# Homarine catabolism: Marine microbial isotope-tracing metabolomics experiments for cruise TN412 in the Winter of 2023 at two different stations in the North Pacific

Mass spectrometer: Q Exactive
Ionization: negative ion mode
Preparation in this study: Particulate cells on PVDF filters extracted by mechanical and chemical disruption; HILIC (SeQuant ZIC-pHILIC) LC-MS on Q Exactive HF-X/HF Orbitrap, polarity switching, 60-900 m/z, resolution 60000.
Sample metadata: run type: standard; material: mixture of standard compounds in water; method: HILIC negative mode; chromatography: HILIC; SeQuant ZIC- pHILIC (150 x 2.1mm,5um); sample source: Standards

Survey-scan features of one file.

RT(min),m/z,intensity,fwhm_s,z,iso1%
11.03,147.030,4.0e4,7,-,-
11.04,201.077,7.1e4,32,-,-
11.06,151.039,4.0e4,21,-,-
11.08,116.927,2.9e5,19,-,-
11.08,76.987,4.9e4,5,-,-
11.08,110.024,4.2e4,23,-,-
11.09,142.962,3.9e4,7,-,-
11.11,222.915,8.0e4,27,-,-
11.12,61.017,3.1e5,8,-,-
11.12,294.904,5.2e4,29,-,-
11.14,78.918,4.7e4,19,-,-
11.17,180.957,1.9e5,94,-,-
11.17,250.093,1.4e5,15,-,-
11.17,191.093,6.7e4,13,-,-
11.17,280.906,4.9e4,33,-,-
11.18,92.024,4.7e5,18,-,-
11.18,131.035,3.6e5,14,-,-
11.18,93.008,1.6e5,11,-,-
11.18,172.062,1.3e5,7,-,-
11.18,119.060,1.1e5,6,-,-
11.18,161.046,9.5e4,7,-,-
11.18,183.067,7.6e4,11,-,-
11.18,104.024,6.4e4,9,-,-
11.18,174.078,6.2e4,13,-,-
11.18,123.019,5.9e4,10,-,-
11.18,142.040,5.7e4,6,-,-
11.18,146.054,5.3e4,9,-,-
11.18,151.062,5.1e4,8,-,-
11.18,176.082,5.1e4,7,-,-
11.18,122.071,5.1e4,14,-,-
11.18,204.089,4.9e4,14,-,-
11.18,188.093,4.3e4,21,-,-
11.18,243.100,4.3e4,6,-,-
11.18,198.956,4.2e4,19,-,-
11.18,84.027,4.1e4,18,-,-
11.18,101.035,4.0e4,11,-,-
11.18,230.105,3.9e4,18,-,-
11.20,89.023,2.6e5,15,-,-
11.20,165.077,8.1e4,9,-,-
11.20,238.949,7.2e4,17,-,-
